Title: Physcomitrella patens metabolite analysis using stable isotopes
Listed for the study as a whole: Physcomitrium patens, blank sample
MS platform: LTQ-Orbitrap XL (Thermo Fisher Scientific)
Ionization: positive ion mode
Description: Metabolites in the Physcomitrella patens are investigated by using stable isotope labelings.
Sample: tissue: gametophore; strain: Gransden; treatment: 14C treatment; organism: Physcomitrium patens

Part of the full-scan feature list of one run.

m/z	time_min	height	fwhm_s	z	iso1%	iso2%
197.156	15.33	3.3e5	8	1	18	4
393.305	15.33	3.1e5	13	-	-	-
311.124	15.38	2.9e6	8	-	-	-
312.127	15.38	2.5e6	8	-	-	-
313.131	15.38	1.3e6	8	-	-	-
314.134	15.38	5.3e5	8	1	35	12
170.159	15.52	9.5e5	8	-	-	-
195.088	15.57	5.8e5	14	-	-	-
312.165	15.59	2.8e5	7	-	-	-
170.661	15.64	1.6e7	12	1	0	7
210.160	15.66	6.4e5	9	-	-	-
339.312	15.68	3.1e7	12	-	-	-
170.159	15.68	3.0e7	11	1	1	9
340.315	15.68	2.0e7	12	-	-	-
170.661	15.68	1.8e7	8	1	0	6
341.318	15.68	1.2e7	12	-	-	-
171.163	15.68	1.1e7	11	1	0	4
342.322	15.68	6.1e6	12	-	-	-
171.664	15.68	5.9e6	9	1	19	2
343.325	15.68	2.7e6	12	-	-	-
344.329	15.68	1.1e6	11	1	38	14
252.207	15.68	6.7e5	11	-	-	-
280.238	15.68	6.5e5	12	-	-	-
281.242	15.68	3.6e5	11	-	-	-
253.210	15.68	3.3e5	11	-	-	-
196.654	15.68	3.3e5	5	-	-	-
211.164	15.68	3.1e5	8	-	-	-
196.153	15.75	9.0e5	8	-	-	-
197.156	15.75	2.8e5	8	1	23	-
171.163	15.77	4.6e6	14	-	-	-
195.149	15.77	1.8e6	10	-	-	-
195.651	15.77	1.5e6	10	-	-	-
389.291	15.77	1.3e6	8	-	-	-
196.654	15.77	5.9e5	7	1	21	4
392.301	15.77	3.8e5	10	-	-	-
390.295	15.80	1.0e6	8	-	-	-
391.298	15.80	7.0e5	8	-	-	-
170.661	15.89	3.7e6	13	1	0	-
195.088	15.92	5.9e5	28	-	-	-
754.288	15.92	4.4e5	8	1	63	38
